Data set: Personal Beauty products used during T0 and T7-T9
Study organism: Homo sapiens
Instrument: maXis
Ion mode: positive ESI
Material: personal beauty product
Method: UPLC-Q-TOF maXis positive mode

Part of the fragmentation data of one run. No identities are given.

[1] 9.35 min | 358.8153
strong (>30%): 357.2182 357.1371 324.8021 303.9417 286.8393 233.0364 221.0761 210.9353 192.9029 190.9015 187.1481 184.8855 178.0951 163.0892 107.9682
medium (5-30%): 357.1671 348.9346 208.9104 197.0054 125.9033

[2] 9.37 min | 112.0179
strong (>30%): 106.0146 101.0090 100.0204 98.0047 96.0815 94.9450 92.8682
medium (5-30%): 110.0144 88.0901

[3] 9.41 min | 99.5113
strong (>30%): 99.5102 97.0075

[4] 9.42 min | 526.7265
strong (>30%): 487.3887 221.1145 217.1974 191.9044 190.9044 184.8976
medium (5-30%): 524.4069 523.6034 523.4396 523.3442 511.4022 509.4096 504.1496 483.7908 461.0899 436.7131 343.8988 342.8526 290.8667 284.8160 265.1451 252.8825 235.2662 232.0693 192.9498 188.9118 162.9030 96.9194

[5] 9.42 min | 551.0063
strong (>30%): 549.4370 548.4792 537.0060 529.4835 509.0985 502.7356 498.2881 497.2825 492.9242 455.8033 441.2198 440.2932 437.7814 380.7360 379.7591 364.1819 282.2418 252.0455 251.0448 242.8426 229.1620
medium (5-30%): 475.3018 468.6766 448.7219 397.8166 340.8274 216.9254 119.9547

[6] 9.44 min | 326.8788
strong (>30%): 288.9070 281.9147 279.9075 279.0946 264.8928 262.9163 245.8788 243.8964 160.9123 158.9643 90.9759
medium (5-30%): 285.2893 284.8113 263.8907 262.8841 261.9058 258.0076 238.8812 234.8944 233.8991 230.8686 220.8693 215.8869 198.8822 195.1487 192.8753 190.9008 91.9758

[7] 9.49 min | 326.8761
strong (>30%): 284.9263 278.8982 263.8853 258.9371 251.9094 246.8800 245.8752 243.9184 158.9641 147.0179
medium (5-30%): 325.2711 302.8366 301.0748 281.9041 279.9057 264.8890 262.8997 261.8965 258.7772 243.8780 240.1483 233.8926 217.8832 215.8836 210.8859 192.8805 189.0455 123.0861

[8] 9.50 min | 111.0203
strong (>30%): 109.0131 102.0145 100.9551 97.0055 91.0078 88.0023

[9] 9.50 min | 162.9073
strong (>30%): 162.9077 121.0676 121.0370 116.9666 116.0696
medium (5-30%): 135.9720

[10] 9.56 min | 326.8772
strong (>30%): 325.2691 281.9037 279.9050 263.8942 262.9064 261.8887 257.9818 250.0861 239.8806 237.1175 191.9045 189.0511 184.9787 158.9645
medium (5-30%): 291.0632 261.9275 260.9535 244.8821 240.8762 222.8590 220.8632 206.1696 190.9020 174.8653 160.9879 128.9462 119.0484 90.9860

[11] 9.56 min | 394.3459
strong (>30%): 394.3484 322.2560 226.9472 168.0481 158.9659
medium (5-30%): 392.1941 376.8820 375.0396 373.2131 372.7447 372.2037 367.1964 351.1810 347.7953 323.2523 307.1663 257.1140 236.1634 207.0668 203.0218 179.1047 90.9756
weak (<5%): 198.1454

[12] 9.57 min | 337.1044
strong (>30%): 337.1085 264.8894 168.0404
medium (5-30%): 335.2097 316.1400 314.1954 308.8341 290.8870 229.0357 227.9989 200.9593 161.0914 130.9996 95.1020

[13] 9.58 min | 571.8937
strong (>30%): 569.4738 568.8809 558.5301 554.4642 545.3829 540.4959 539.5073 531.0078 444.7931 437.8729 402.8043 381.3413 378.8260 344.7657 321.2434 299.0057 285.9544 255.2305 251.1940 243.9529 242.8457 237.1115 233.9112 218.9173 190.9035 180.8677 159.1092 96.8803

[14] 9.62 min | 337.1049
strong (>30%): 337.1096 321.3144 316.1645 316.1256 295.0892 258.0424 190.9061 139.9955 101.0629
medium (5-30%): 311.1369 276.1363 260.0325 189.0046

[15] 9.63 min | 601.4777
strong (>30%): 601.4831
medium (5-30%): 599.4464 599.0665 598.7158 598.4543 560.5234 556.7739 522.7617 489.1440 485.7381 352.8182 319.2271 311.2877 297.2582 288.8323 279.2337 243.9341 230.1892 226.9544 223.0993 218.0888 216.9160 202.1671 180.8756 177.1227 158.9612 140.9025 90.0658

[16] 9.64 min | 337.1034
strong (>30%): 337.1069 319.2838
medium (5-30%): 335.2640 335.2276 316.1433 311.1124 296.8642 296.1111 296.0667 286.9198 282.9233 279.1972 257.2510 227.0511 214.1405 200.0049 196.8629 177.0037 169.1968 168.0377 102.0647 90.9775 80.9438
weak (<5%): 83.0681

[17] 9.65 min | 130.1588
strong (>30%): 130.1599 111.0227
medium (5-30%): 115.9625 104.0242

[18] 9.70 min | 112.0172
strong (>30%): 101.0790 100.0125 95.0613 79.0908

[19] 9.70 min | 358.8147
strong (>30%): 357.2835 357.2497 357.1220 353.9508 341.3266 318.2325 313.1848 293.0099 287.0952 282.2651 233.9111 233.0333 223.1114 221.9193 208.9133 190.9030 184.8841 178.0952 174.9915 154.0940 151.0687 150.0953 89.0612 85.1025
medium (5-30%): 357.2197 357.1934 333.4068 242.8394

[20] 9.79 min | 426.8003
strong (>30%): 425.2849 363.1882 361.7953 356.9114 288.9168 285.8097 277.8668 255.8309 252.8791 245.8442 242.8888 226.9522 219.1058 208.9131 191.8989 190.9033 158.9637 147.0035 127.1487 107.9701 90.9764
medium (5-30%): 388.6939 312.8435 288.6837

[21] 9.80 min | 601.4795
strong (>30%): 601.4790
medium (5-30%): 599.4705 598.4540 597.4085 581.4286 561.3945 489.7862 488.7880 465.1580 452.7183 396.0220 394.7689 364.9217 351.8666 346.2730 336.8785 325.2354 319.2198 318.8389 301.2061 283.1708 275.0604 273.8846 238.9024 226.9512 133.0874 90.9756 80.9491

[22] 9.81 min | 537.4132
strong (>30%): 537.4134
medium (5-30%): 529.3367 521.4172 513.3998 492.8620 477.4014 456.8051 453.7637 452.7141 450.8422 443.8708 371.9697 371.1737 332.1953 315.1862 308.8339 302.8230 299.3028 286.8256 284.8009 284.2892 282.2817 279.2504 226.9433 213.0017 190.8979 175.0136 144.9308

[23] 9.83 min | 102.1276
strong (>30%): 102.1288 102.0889 101.0710
medium (5-30%): 102.2166

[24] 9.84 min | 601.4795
strong (>30%): 601.4828 599.5314 598.4002 597.9073 596.4861 556.7556 515.7135 473.8293 469.4084 463.7873 422.7308 363.8442 362.9839 322.9309 319.2404 319.2179 309.2849 295.0997 266.8408 251.1719 208.8846 206.8953 190.8980 184.1172 158.9613 90.9757 87.0428 81.0118

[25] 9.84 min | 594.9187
strong (>30%): 594.9160 592.9664 592.9153 523.2667 385.3659 384.3682 383.4192 383.3694 350.8980 333.0874 278.2018 273.2667 263.0677 259.1871 258.8879 242.7775 229.1900 203.1767 177.0964 171.0639 149.1324 147.1145 135.1203 125.0615 107.0887 93.0677 90.9738 87.0465

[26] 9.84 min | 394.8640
strong (>30%): 392.8598 367.1812 349.2094 323.2596 309.1835 227.9808 226.9534 168.0392 159.9730 158.9939 158.9639 90.9794
medium (5-30%): 346.7914 322.2454 311.1196 276.9167 266.9707 182.8946 91.1065

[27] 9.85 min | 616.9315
strong (>30%): 616.9370 613.4880 535.8193 504.6941 478.7549 471.3700 400.9390 385.3892 384.3676 383.3626 378.8103 377.2179 374.9086 365.1345 344.7692 291.2057 285.8064 273.2638 216.1935 187.1507 184.8921 176.1531 175.1493 161.1418 135.1170 133.0849 127.1420 95.0884

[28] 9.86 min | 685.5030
strong (>30%): 685.5049 133.0898
medium (5-30%): 602.9999 595.7723 553.6684 548.7297 506.7908 496.2663 480.7520 473.9243 420.8974 382.3511 352.7997 300.2133 297.8173 296.8678 284.8125 242.8889 226.9509 216.9275 213.1497 211.0536 208.9218 206.8905 190.9034 184.8840 162.9106 158.9662

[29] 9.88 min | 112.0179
strong (>30%): 97.0073
medium (5-30%): 99.9090

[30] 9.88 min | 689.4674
strong (>30%): 689.4766 687.8154 686.7835 686.5096 686.5020 685.5077 648.9138 646.7330 595.2135 547.3611 529.6195 484.7828 478.7613 478.3612 418.8600 359.8087 352.8976 346.7796 344.7649 327.2314 318.9095 257.2220 237.9290 216.9245 190.8948 185.1460 163.1464 134.0937

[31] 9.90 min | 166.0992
strong (>30%): 166.0989 124.0873 107.0609 80.9455
medium (5-30%): 126.0771 111.0887

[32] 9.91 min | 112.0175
strong (>30%): 110.0145 109.0200 100.0085 97.0055 88.0048
medium (5-30%): 109.8936 101.1130

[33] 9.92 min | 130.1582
strong (>30%): 130.1598 78.9971
medium (5-30%): 111.0176 97.0114 94.9043

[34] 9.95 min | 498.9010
strong (>30%): 364.8277 296.8697 226.9517 216.9283 158.9671 84.8827
medium (5-30%): 483.3981 482.8039 464.8119 460.8388 451.1684 430.9046 428.8190 412.7929 401.8360 368.8752 362.9197 333.1570 332.8522 295.9443 294.9431 284.8097 280.8912 268.7802 266.7893 210.9068 184.9358 184.8979

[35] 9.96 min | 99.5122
strong (>30%): 98.0070 97.0092 88.0229 88.0040
medium (5-30%): 97.0937 96.0109 91.0317 89.0016 87.0116 79.9969 79.0174 79.0002 77.0218 75.9647

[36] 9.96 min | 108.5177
strong (>30%): 98.0146
medium (5-30%): 107.0169 106.0126 100.0065 98.9655 97.0068 96.0504 90.9457 89.0020 88.0068 87.0054 85.8635 81.9593
weak (<5%): 99.9588 89.9489

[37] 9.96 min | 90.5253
strong (>30%): 88.0220 79.0164
medium (5-30%): 89.0003 88.0038 86.9983
weak (<5%): 88.0696 85.0493 80.0164

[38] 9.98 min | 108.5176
strong (>30%): 98.0129 96.0083 90.9453 87.0031
medium (5-30%): 107.0157 106.0124 105.0159 104.0160 101.0109 100.9430 99.0117 97.0269 97.0132 96.1205 95.0081 94.1253 90.9594 89.9601 88.0210 88.0023 77.9979

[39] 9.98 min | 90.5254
strong (>30%): 88.0222 79.0172
medium (5-30%): 89.0035 87.0047 84.9961 84.9612
weak (<5%): 87.0519

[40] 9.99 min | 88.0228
strong (>30%): 88.0247 86.0049 77.9966

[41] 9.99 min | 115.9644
strong (>30%): 115.9638
medium (5-30%): 114.0225 113.9354 108.9452 104.0140 100.9889 99.9468 98.9614 96.0678 74.9394
weak (<5%): 106.0861

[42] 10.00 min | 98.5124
strong (>30%): 96.0100 87.0034
medium (5-30%): 97.0097 88.0217 77.9973
weak (<5%): 95.0088 94.9468 91.0267 90.0073 88.0031 86.0034 82.9974 79.0165

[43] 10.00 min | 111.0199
strong (>30%): 99.0132 96.0093 87.0036
medium (5-30%): 109.0183 108.0205 106.0138 100.0138 97.0282 97.0090 88.0231 77.9975
weak (<5%): 111.0187 105.0164 101.0103 100.0309 98.0082 90.0077 89.0019 88.0038 78.9983

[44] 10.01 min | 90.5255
strong (>30%): 88.0210 87.0018 79.0177
medium (5-30%): 89.0198

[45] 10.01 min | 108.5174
strong (>30%): 96.0089 87.0036 86.0059
medium (5-30%): 106.0238 105.0130 99.0135 98.0138 97.0113 95.0102 90.9481 89.0086
weak (<5%): 106.9602 100.1317 100.0860 100.0482 100.0161 96.1283 94.0116 92.9516 89.9394 78.0001 77.0025 75.0921

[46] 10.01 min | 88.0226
strong (>30%): 88.0219 86.0080 77.9992 74.9354
